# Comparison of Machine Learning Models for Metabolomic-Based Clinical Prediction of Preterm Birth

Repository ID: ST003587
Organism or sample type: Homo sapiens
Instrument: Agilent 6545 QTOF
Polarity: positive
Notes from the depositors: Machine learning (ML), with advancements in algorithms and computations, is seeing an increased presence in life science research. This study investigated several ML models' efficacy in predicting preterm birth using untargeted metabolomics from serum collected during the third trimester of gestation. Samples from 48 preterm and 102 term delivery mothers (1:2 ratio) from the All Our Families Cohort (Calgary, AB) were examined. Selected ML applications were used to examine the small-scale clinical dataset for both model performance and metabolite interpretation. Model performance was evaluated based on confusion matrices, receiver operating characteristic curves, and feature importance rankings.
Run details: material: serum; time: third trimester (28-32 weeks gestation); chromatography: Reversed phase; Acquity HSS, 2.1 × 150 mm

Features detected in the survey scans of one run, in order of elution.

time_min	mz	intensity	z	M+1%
8.93	335.182	1.9e3	1	22
8.93	294.206	1.4e3	-	-
8.93	319.187	1.0e3	-	-
8.93	327.192	2.4e3	-	-
8.93	285.106	2.3e3	-	-
8.94	411.204	4.0e3	1	21
8.94	226.950	2.8e3	-	-
8.94	271.086	2.3e3	-	-
8.94	244.128	1.4e3	-	-
8.94	569.327	9.6e2	1	31
8.95	299.080	3.0e3	-	-
8.95	278.208	2.9e3	1	19
8.95	238.110	1.8e3	-	-
8.95	297.109	1.7e3	1	19
8.95	90.976	1.7e3	-	-
8.95	197.084	1.6e3	-	-
8.95	289.138	1.3e3	-	-
8.95	203.102	1.2e3	-	-
8.95	353.132	9.2e2	-	-
8.95	243.090	7.9e2	-	-
8.95	331.150	2.3e3	1	19
8.95	602.445	1.9e3	1	31
8.95	447.195	9.1e2	-	-
8.95	285.146	8.9e2	-	-
8.95	365.192	8.0e2	-	-
8.96	607.401	5.4e3	1	28
8.96	497.270	4.0e3	1	29
8.96	357.202	1.2e3	1	29
8.96	235.166	2.1e3	-	-
8.96	420.257	1.5e3	1	32
8.96	319.150	1.2e3	-	-
8.96	353.192	1.0e3	-	-
8.97	297.145	5.1e3	1	15
8.97	540.304	1.2e3	1	29
8.97	209.189	3.1e3	1	15
8.97	278.638	7.4e2	-	-
8.98	191.179	1.5e3	-	-
8.98	274.179	9.6e2	-	-
8.98	518.323	2.3e3	1	25
8.99	119.085	4.3e3	1	11
8.99	517.843	9.6e2	-	-
8.99	261.145	8.6e2	-	-
8.99	107.085	8.5e2	-	-
9.00	846.439	1.5e3	1	46
9.00	281.137	1.4e3	-	-
9.00	135.080	1.4e3	-	-
9.00	286.309	7.7e2	-	-
9.00	460.268	5.0e3	1	25
9.00	234.148	1.4e3	-	-
9.01	227.083	1.9e3	2	34
9.01	91.054	1.0e3	-	-
9.01	474.258	8.0e2	-	-
9.01	498.307	1.6e3	-	-
9.01	247.595	7.9e2	-	-
9.02	285.203	1.7e3	-	-
9.02	104.106	8.0e2	-	-
9.03	495.829	1.2e3	-	-
9.03	393.221	5.4e3	1	16
9.03	474.318	9.3e2	2	30
9.04	186.185	3.8e3	1	11
9.04	224.603	1.5e3	2	30
9.04	622.387	9.8e2	-	-
9.04	310.234	9.7e2	-	-
9.04	498.809	8.8e2	-	-
9.04	407.181	7.8e2	-	-
9.05	542.326	1.5e3	1	28
9.05	287.161	1.5e3	1	21
9.06	331.150	2.5e3	1	17
9.06	558.419	2.0e3	-	-
9.06	239.161	1.9e3	-	-
9.06	578.361	1.0e3	2	58
9.06	265.178	9.0e2	-	-
9.06	247.166	1.9e3	-	-
9.06	600.375	1.1e3	-	-
9.06	212.200	7.4e2	-	-
9.07	473.816	1.6e3	-	-
9.08	476.293	2.4e3	2	44
9.09	122.096	1.5e3	-	-
9.09	220.167	1.3e3	-	-
9.10	198.185	3.1e3	1	13
9.10	454.783	1.3e3	-	-
9.10	219.136	1.1e3	-	-
9.11	514.393	2.5e3	-	-
9.11	451.803	2.0e3	-	-
9.11	520.350	1.9e3	1	23
9.11	269.171	7.3e2	-	-
9.12	454.281	2.6e3	-	-
9.12	190.159	2.6e3	-	-
9.12	335.181	1.5e3	1	20
9.12	274.179	2.7e3	1	21
9.12	329.171	7.8e2	-	-
9.13	333.166	8.7e2	-	-
9.13	335.218	8.5e2	-	-
9.13	452.305	1.0e3	2	41
9.14	516.304	1.7e3	1	33
9.14	307.223	1.4e3	1	24
9.14	278.638	4.2e3	2	32
9.14	323.155	1.8e3	-	-
9.14	266.639	1.2e3	-	-
9.14	556.349	9.8e2	-	-
9.14	497.270	8.5e2	-	-
9.14	500.275	8.4e2	-	-
9.14	276.195	8.1e2	-	-
9.15	494.322	4.7e3	1	25
9.16	429.790	2.1e3	-	-
9.17	423.234	5.1e3	1	20
9.17	432.268	3.5e3	-	-
9.17	303.192	2.4e3	1	18
9.17	337.197	7.8e2	-	-
9.17	425.213	1.7e3	1	21
9.18	335.160	3.8e3	1	20
9.18	432.770	1.5e3	2	39
9.18	425.248	1.4e3	-	-
9.18	430.292	9.7e2	-	-
9.19	259.166	9.9e2	-	-
9.19	279.153	8.5e2	-	-
9.19	564.304	4.6e3	1	27
9.19	327.212	8.2e2	-	-
9.20	290.638	2.8e3	2	35
9.20	470.367	1.8e3	-	-
9.20	124.087	1.0e3	-	-
9.21	797.521	1.1e3	-	-
9.21	512.215	9.6e2	-	-
9.21	495.188	1.2e3	1	26
9.21	365.170	9.3e2	-	-
9.21	324.141	8.4e2	-	-
9.21	249.145	8.0e2	-	-
9.22	427.267	1.1e3	1	25
9.22	534.335	1.0e3	2	59
9.22	445.278	2.2e3	1	26
9.22	242.117	2.1e3	2	30
9.22	476.325	1.5e3	1	21
9.22	191.179	1.2e3	-	-
9.22	462.304	1.2e3	-	-
9.23	235.167	2.7e3	-	-
9.23	332.278	1.5e3	-	-
9.23	319.187	8.7e2	-	-
9.23	293.208	2.7e3	1	17
9.23	91.007	1.3e3	-	-
9.24	410.255	3.4e3	-	-
9.24	407.777	2.0e3	2	43
9.26	311.218	3.3e3	-	-
9.26	397.254	2.3e3	1	21
9.26	593.366	1.1e3	2	58
9.26	512.322	7.4e2	2	58
9.27	410.757	1.4e3	2	29
9.27	452.275	1.3e3	1	35
9.27	439.228	3.5e3	1	20
9.27	385.764	1.0e3	2	55
9.28	186.185	5.2e3	1	11
9.28	227.200	4.0e3	1	14
9.28	748.539	1.1e3	-	-
9.28	590.890	8.0e2	-	-
9.29	315.155	4.9e3	1	15
9.29	753.495	2.7e3	1	32
9.29	569.377	7.7e2	-	-
9.29	244.226	7.4e2	-	-
9.29	388.242	3.3e3	2	37
9.29	571.354	1.5e3	2	49
9.29	351.155	1.1e3	-	-
9.29	314.340	1.0e3	-	-
9.30	330.225	1.6e3	-	-
9.30	310.200	9.8e2	-	-
9.30	317.171	9.3e2	-	-
9.30	148.580	9.2e2	-	-
9.30	295.189	2.9e3	1	18
9.30	313.200	1.7e3	-	-
9.30	381.259	1.5e3	1	29
9.30	279.098	1.5e3	1	21
9.30	305.207	1.3e3	-	-
9.30	111.116	8.6e2	-	-
9.31	325.197	4.3e3	-	-
9.31	199.169	8.7e2	-	-
9.32	239.161	8.9e2	-	-
9.32	568.876	1.1e3	-	-
9.33	70.991	1.9e3	-	-
9.33	274.624	8.8e2	-	-
9.33	426.341	8.6e2	-	-
9.33	423.233	1.8e3	1	24
9.33	104.106	1.4e3	-	-
9.33	578.274	8.0e2	-	-
9.33	584.291	7.4e2	-	-
9.34	275.624	1.2e3	2	34
9.34	482.322	1.5e3	1	23
9.35	387.270	1.2e3	-	-
9.35	115.963	1.1e3	-	-
9.35	549.341	2.1e3	-	-
9.35	546.863	1.4e3	2	62
9.36	91.504	3.2e3	-	-
9.37	709.469	4.7e3	1	31
9.37	326.195	4.4e3	-	-
9.38	704.513	1.6e3	-	-
9.38	549.843	1.1e3	-	-
9.38	365.171	8.8e2	-	-
9.38	336.164	7.9e2	-	-
9.38	354.227	8.4e2	1	35
9.39	527.328	2.5e3	-	-
9.39	511.286	1.3e3	1	32
9.39	329.207	4.6e3	1	19
9.39	415.210	2.3e3	1	27
9.39	524.850	2.1e3	1	17
9.39	453.165	1.1e3	1	28
9.41	353.228	8.1e2	-	-
9.42	527.830	1.3e3	2	43
9.42	366.229	1.0e3	-	-
9.42	629.396	7.7e2	-	-
9.43	349.197	5.6e3	1	17
9.43	439.228	2.2e3	-	-
9.43	298.200	1.7e3	1	23
9.43	186.185	1.6e3	-	-
9.43	309.204	1.3e3	-	-
9.43	124.964	1.1e3	-	-
9.44	505.816	1.7e3	-	-
9.44	502.837	2.6e3	1	25
9.44	291.155	1.1e3	-	-
9.44	347.181	7.9e2	-	-
9.45	660.487	2.1e3	1	32
9.45	525.352	1.1e3	-	-
9.45	485.144	1.9e3	1	23
9.46	258.623	1.2e3	2	52
9.46	367.207	1.2e3	-	-
9.47	478.291	4.8e3	1	18
9.47	500.272	1.2e3	-	-
9.47	325.175	9.3e2	-	-
9.47	513.244	1.7e3	1	28
9.47	503.339	1.3e3	-	-
9.47	281.173	9.7e2	-	-
9.48	666.445	1.9e3	1	22
9.48	184.985	1.2e3	-	-
9.49	337.103	2.5e3	1	20
9.49	118.122	1.3e3	-	-
9.49	483.303	3.8e3	-	-
9.49	481.326	1.4e3	-	-
9.49	333.166	8.4e2	-	-
9.50	526.291	1.2e3	-	-
9.51	359.218	1.8e3	1	23
9.51	368.114	1.7e3	-	-
9.51	346.132	1.6e3	1	22
9.51	287.129	1.2e3	-	-
9.51	239.127	8.5e2	-	-
9.51	524.273	8.5e2	1	32
9.52	480.824	2.8e3	-	-
9.52	502.291	2.7e3	1	25
9.52	317.171	2.1e3	1	17
9.52	287.632	2.0e3	2	26
9.52	483.804	1.9e3	2	38
9.52	208.133	9.9e2	-	-
9.52	270.623	7.5e2	2	34
9.53	610.307	4.1e3	1	25
9.53	288.632	2.8e3	2	43
9.53	627.297	2.2e3	-	-
9.53	539.312	2.0e3	2	62
9.53	604.290	1.5e3	1	29
9.53	887.445	1.5e3	1	50
9.53	104.106	1.4e3	-	-
9.53	289.631	1.1e3	2	55
9.53	836.502	8.9e2	1	45
9.53	678.294	7.9e2	-	-
9.53	370.111	8.8e2	-	-
9.53	644.401	7.8e2	-	-
9.54	279.156	3.8e3	-	-
9.55	590.320	3.2e3	1	28
9.55	260.639	2.0e3	-	-
9.55	283.187	9.1e2	-	-
9.56	568.336	4.3e3	1	26
9.56	209.153	8.8e2	-	-
9.56	303.646	8.3e2	-	-
9.57	140.068	4.3e3	-	-
9.57	389.264	1.1e3	1	27
9.58	291.646	5.1e3	2	34
9.58	616.461	2.3e3	1	37
9.58	357.277	1.4e3	1	25
9.58	200.200	1.3e3	-	-
9.58	619.910	1.0e3	-	-
9.58	438.206	2.1e3	-	-
9.58	391.207	7.8e2	-	-
9.59	461.289	5.3e3	2	47
9.59	450.297	7.5e2	2	66
9.60	69.994	4.9e3	-	-
9.60	373.197	1.3e3	1	24
9.60	622.389	1.2e3	2	68
9.60	458.811	3.1e3	2	54
9.62	168.578	1.2e3	-	-
9.63	140.951	8.8e2	-	-
9.63	620.412	7.8e2	-	-
9.63	439.276	4.4e3	2	47
9.63	347.181	8.3e2	-	-
9.63	445.197	7.8e2	-	-
9.63	267.610	7.3e2	-	-
9.64	258.623	5.2e3	2	30
9.64	436.798	2.9e3	2	49
9.64	597.897	1.4e3	-	-
9.64	313.096	1.3e3	-	-
9.64	481.276	1.2e3	1	26
9.64	522.254	1.0e3	-	-
9.64	271.136	8.0e2	-	-
9.64	548.274	2.9e3	1	24
9.64	282.623	1.9e3	2	40
9.64	295.189	1.6e3	1	22
9.64	485.309	1.5e3	1	30
9.64	547.283	1.1e3	-	-
9.64	367.207	9.1e2	-	-
9.64	311.126	8.4e2	-	-
9.65	335.218	1.7e3	1	24
9.65	448.289	1.3e3	1	26
9.65	513.244	1.0e3	-	-
9.65	358.366	8.8e2	-	-
9.65	333.166	8.6e2	-	-
9.65	600.375	1.6e3	2	61
9.65	317.171	1.4e3	-	-
9.65	339.249	1.1e3	-	-
9.65	319.224	8.4e2	-	-
9.66	270.623	2.6e3	-	-
9.66	271.129	8.6e2	-	-
9.66	440.279	7.5e2	-	-
9.66	572.435	2.3e3	1	34
9.66	293.150	2.2e3	-	-
9.66	598.398	9.3e2	2	50
9.66	576.386	9.1e2	-	-
9.67	627.297	2.5e3	-	-
9.67	334.197	1.9e3	-	-
9.67	678.294	9.4e2	-	-
9.67	530.288	1.3e3	2	57
9.67	518.289	9.4e2	2	67
9.67	642.245	7.6e2	-	-
9.68	303.646	1.8e3	2	42
9.68	836.482	8.9e2	-	-
9.69	558.292	2.6e3	-	-
9.69	550.302	2.2e3	2	50
9.69	557.786	7.7e2	-	-
9.69	604.290	2.8e3	1	26
9.69	855.562	1.4e3	-	-
9.69	832.969	1.2e3	2	90
9.69	281.643	1.1e3	2	28
9.69	564.306	1.1e3	-	-
9.69	817.452	7.3e2	2	123
9.70	548.298	4.4e3	2	59
9.70	483.246	1.4e3	1	23
9.70	294.205	1.4e3	-	-
9.70	835.979	9.6e2	1	44
9.70	287.632	4.5e3	2	24
9.70	289.631	2.9e3	2	31
9.70	287.130	2.9e3	-	-
9.70	546.794	2.6e3	1	51
9.70	807.964	1.8e3	2	71
9.70	271.657	1.3e3	-	-
9.70	619.255	1.2e3	1	33
9.70	806.461	9.3e2	2	146
9.71	547.297	3.3e3	-	-
9.71	502.325	7.4e2	-	-
9.72	200.200	3.6e3	1	12
9.72	810.977	3.4e3	2	87
9.72	558.793	1.3e3	-	-
9.72	818.458	9.5e2	2	110
9.72	560.297	1.9e3	2	62
9.72	822.976	1.2e3	2	96
9.72	607.400	8.6e2	-	-
9.73	813.986	5.3e3	2	83
9.73	301.630	9.6e2	-	-
9.73	844.972	8.5e2	2	63
9.74	563.311	2.5e3	2	55
9.74	811.536	2.4e3	-	-
9.74	825.985	2.1e3	2	86
9.74	562.301	9.1e2	-	-
9.74	559.295	2.0e3	2	43
9.74	563.374	1.6e3	1	33
9.75	255.192	2.8e3	-	-
9.75	300.632	2.2e3	2	39
9.75	514.393	1.3e3	-	-
9.75	806.581	1.0e3	1	44
9.75	558.419	8.5e2	-	-
9.75	519.348	2.3e3	-	-
9.75	634.307	1.7e3	1	31
9.75	299.632	1.2e3	2	34
9.76	470.367	1.9e3	1	26
9.76	972.576	1.0e3	1	41
9.76	628.293	9.9e2	1	27
9.76	812.539	9.8e2	-	-
9.77	453.244	4.2e3	1	22
9.77	475.322	3.5e3	1	25
9.77	575.884	1.5e3	-	-
9.77	578.362	1.7e3	-	-
9.77	321.262	9.3e2	-	-
9.78	219.195	4.9e3	1	15
9.78	414.785	2.3e3	-	-
9.78	426.341	1.7e3	1	25
9.78	382.315	1.3e3	1	29
9.79	236.221	2.0e3	1	16
9.79	338.288	9.7e2	-	-
9.79	578.863	9.5e2	-	-
9.80	417.263	4.7e3	2	33
9.80	556.349	2.8e3	-	-
9.80	341.207	7.6e2	-	-
9.81	528.409	1.8e3	1	35
9.81	325.175	7.3e2	-	-
9.81	411.270	5.0e3	1	21
9.81	314.340	1.2e3	1	32
9.81	476.273	9.9e2	-	-
9.81	495.254	8.0e2	-	-
9.82	273.109	5.1e3	1	13
